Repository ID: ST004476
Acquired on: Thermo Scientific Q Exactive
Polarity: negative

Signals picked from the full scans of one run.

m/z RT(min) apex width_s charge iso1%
479.069 1.15 3.7e5 4 - -
433.317 1.15 3.4e5 5 1 23
205.160 1.15 3.2e5 6 - -
389.043 1.15 3.1e5 4 2 61
135.045 1.15 3.1e5 3 - -
431.301 1.15 3.0e5 5 1 25
528.070 1.15 2.3e5 5 1 37
489.277 1.15 2.3e5 4 - -
389.076 1.15 2.2e5 3 - -
361.187 1.15 2.0e5 4 - -
373.100 1.15 2.0e5 3 - -
413.291 1.15 1.8e5 5 - -
74.990 1.15 1.4e5 5 - -
526.090 1.15 1.2e5 5 - -
404.150 1.15 8.8e4 5 - -
376.271 1.15 8.1e4 5 - -
92.022 1.15 8.0e4 3 - -
359.165 1.15 8.0e4 5 - -
349.055 1.15 7.8e4 2 - -
292.923 1.15 6.9e4 7 - -
436.272 1.15 6.9e4 2 - -
119.050 1.15 6.9e4 5 - -
247.938 1.15 6.1e4 6 - -
367.213 1.15 5.5e4 3 - -
197.049 1.15 4.6e4 9 - -
476.192 1.16 3.3e5 4 1 36
319.231 1.16 3.0e5 3 - -
259.064 1.16 2.5e5 5 - -
311.169 1.16 2.4e5 7 - -
265.148 1.16 2.0e5 4 - -
221.155 1.16 2.0e5 6 - -
325.184 1.16 1.9e5 7 - -
493.085 1.16 1.8e5 4 - -
249.956 1.16 1.5e5 9 - -
436.291 1.16 1.2e5 4 - -
449.173 1.16 1.1e5 3 - -
301.166 1.16 1.0e5 9 - -
434.275 1.16 9.2e4 3 - -
413.197 1.16 8.6e4 3 - -
514.018 1.16 8.6e4 4 - -
237.950 1.16 7.1e4 8 - -
186.958 1.16 6.3e4 5 - -
316.057 1.16 6.0e4 4 - -
315.058 1.17 3.8e5 4 - -
403.270 1.17 3.7e5 4 1 25
298.046 1.17 2.9e5 5 - -
463.327 1.17 2.8e5 4 1 27
249.149 1.17 2.2e5 7 - -
124.984 1.17 1.9e5 7 - -
302.055 1.17 1.6e5 5 - -
429.073 1.17 1.5e5 3 - -
252.930 1.17 1.3e5 8 - -
243.069 1.17 1.1e5 3 - -
275.036 1.17 1.0e5 3 - -
300.080 1.17 9.7e4 3 - -
448.174 1.17 9.0e4 3 - -
251.148 1.17 8.6e4 6 - -
466.302 1.17 8.4e4 3 - -
301.077 1.17 8.0e4 3 - -
375.025 1.17 7.5e4 5 - -
339.200 1.17 7.2e4 5 - -
406.244 1.17 7.0e4 2 - -
433.011 1.17 6.7e4 2 - -
467.244 1.17 6.2e4 3 - -
268.983 1.17 6.1e4 3 - -
454.051 1.18 3.8e5 4 1 24
378.053 1.18 2.1e5 4 - -
445.199 1.18 1.2e5 4 - -
415.057 1.18 1.0e5 3 - -
243.053 1.18 7.9e4 3 - -
231.943 1.18 7.0e4 6 - -
431.243 1.18 6.0e4 2 - -
315.137 1.19 2.2e5 3 - -
101.981 1.19 1.3e5 10 - -
216.880 1.19 8.8e4 5 - -
200.023 1.19 7.8e4 25 - -
376.178 1.19 7.5e4 2 - -
341.004 1.19 6.2e4 3 - -
483.169 1.20 2.7e5 4 - -
313.119 1.20 1.5e5 4 - -
217.976 1.20 1.5e5 4 - -
273.127 1.20 1.4e5 3 - -
165.020 1.20 1.4e5 10 - -
362.162 1.20 1.2e5 2 - -
359.187 1.20 1.1e5 2 - -
339.185 1.20 9.9e4 2 - -
148.952 1.21 4.7e5 4 - -
245.895 1.21 3.7e5 3 - -
307.264 1.21 2.8e5 3 - -
100.946 1.21 2.7e5 3 - -
135.045 1.21 2.4e5 5 - -
402.020 1.21 2.4e5 4 - -
390.229 1.21 1.1e5 2 - -
376.115 1.21 7.4e4 3 - -
119.008 1.21 6.0e4 3 - -
380.033 1.22 3.5e5 3 - -
269.248 1.22 3.4e5 3 - -
337.236 1.22 2.2e5 3 - -
341.270 1.22 2.0e5 2 - -
343.285 1.22 1.5e5 2 - -
158.061 1.22 1.4e5 3 - -
301.006 1.22 1.1e5 3 - -
225.008 1.23 3.9e5 3 - -
277.217 1.23 3.2e5 3 - -
300.026 1.23 2.4e5 3 - -
226.062 1.23 2.2e5 3 - -
452.172 1.23 1.4e5 3 - -
282.153 1.23 4.8e5 2 - -
239.129 1.23 4.2e5 3 - -
291.164 1.23 4.1e5 2 - -
273.186 1.23 3.7e5 3 - -
271.228 1.23 3.6e5 3 - -
279.614 1.23 3.3e5 2 - -
193.123 1.23 3.3e5 2 - -
299.259 1.23 3.1e5 2 - -
299.202 1.23 2.9e5 2 - -
322.184 1.23 2.8e5 2 - -
361.182 1.23 2.8e5 3 - -
555.273 1.23 2.7e5 2 - -
286.622 1.23 2.6e5 2 - -
314.975 1.23 2.5e5 3 - -
287.612 1.23 2.4e5 2 - -
580.362 1.23 2.4e5 3 - -
224.165 1.23 2.4e5 3 - -
280.138 1.23 2.2e5 2 - -
313.238 1.23 2.2e5 3 - -
626.346 1.23 2.1e5 3 - -
270.171 1.23 1.7e5 2 - -
253.123 1.23 1.6e5 2 - -
500.278 1.23 1.5e5 3 - -
309.171 1.23 1.5e5 2 - -
277.144 1.23 1.4e5 3 - -
187.007 1.23 1.4e5 2 - -
215.165 1.23 1.3e5 2 - -
356.171 1.23 1.1e5 3 - -
241.181 1.23 1.0e5 3 - -
160.935 1.23 9.9e4 10 - -
168.989 1.23 8.6e4 2 - -
237.150 1.23 8.2e4 5 - -
287.150 1.23 6.8e4 5 - -
180.030 1.23 5.9e4 9 - -
253.144 1.24 4.9e5 3 - -
211.098 1.24 4.1e5 3 - -
148.906 1.24 3.7e5 4 - -
288.619 1.24 3.5e5 2 - -
158.939 1.24 3.3e5 6 - -
116.929 1.24 3.1e5 23 - -
202.091 1.24 2.9e5 3 - -
619.289 1.24 2.6e5 2 - -
213.150 1.24 2.5e5 3 - -
243.160 1.24 2.5e5 5 - -
333.091 1.24 2.0e5 3 - -
167.071 1.24 1.8e5 5 - -
241.144 1.24 1.8e5 3 - -
270.207 1.24 1.8e5 2 - -
305.172 1.24 1.7e5 3 - -
285.207 1.24 1.6e5 3 - -
209.155 1.24 1.5e5 4 - -
229.144 1.24 1.5e5 4 - -
227.165 1.24 1.4e5 4 - -
259.118 1.24 1.4e5 5 - -
155.108 1.24 1.4e5 3 - -
227.129 1.24 1.3e5 3 - -
524.278 1.24 1.3e5 3 - -
187.134 1.24 1.2e5 4 - -
240.106 1.24 1.2e5 2 - -
182.009 1.24 1.2e5 3 - -
257.176 1.24 1.2e5 2 - -
192.049 1.24 1.2e5 2 - -
470.183 1.24 1.2e5 5 - -
231.087 1.24 1.1e5 3 - -
243.992 1.24 1.1e5 3 - -
215.129 1.24 1.1e5 6 - -
273.134 1.24 1.1e5 3 - -
210.150 1.24 1.1e5 2 - -
257.139 1.24 1.0e5 5 - -
147.066 1.24 9.9e4 3 - -
467.181 1.24 9.8e4 3 - -
201.113 1.24 9.6e4 10 - -
283.191 1.24 9.3e4 2 - -
311.223 1.24 9.0e4 2 - -
143.035 1.24 8.3e4 19 - -
197.082 1.24 6.9e4 10 - -
315.181 1.24 6.7e4 6 - -
231.123 1.24 6.2e4 3 - -
159.066 1.25 4.7e5 7 - -
140.963 1.25 3.7e5 9 - -
214.145 1.25 1.6e5 7 - -
133.051 1.25 1.4e5 9 - -
201.077 1.25 1.4e5 7 - -
215.092 1.25 1.2e5 6 - -
164.035 1.25 1.0e5 9 - -
601.322 1.25 8.9e4 2 - -
172.958 1.25 8.4e4 16 - -
189.077 1.25 7.5e4 6 - -
213.113 1.25 7.3e4 9 - -
175.061 1.25 6.6e4 6 - -
229.108 1.25 6.4e4 4 - -
181.916 1.26 4.0e5 2 - -
138.860 1.26 3.0e5 9 - -
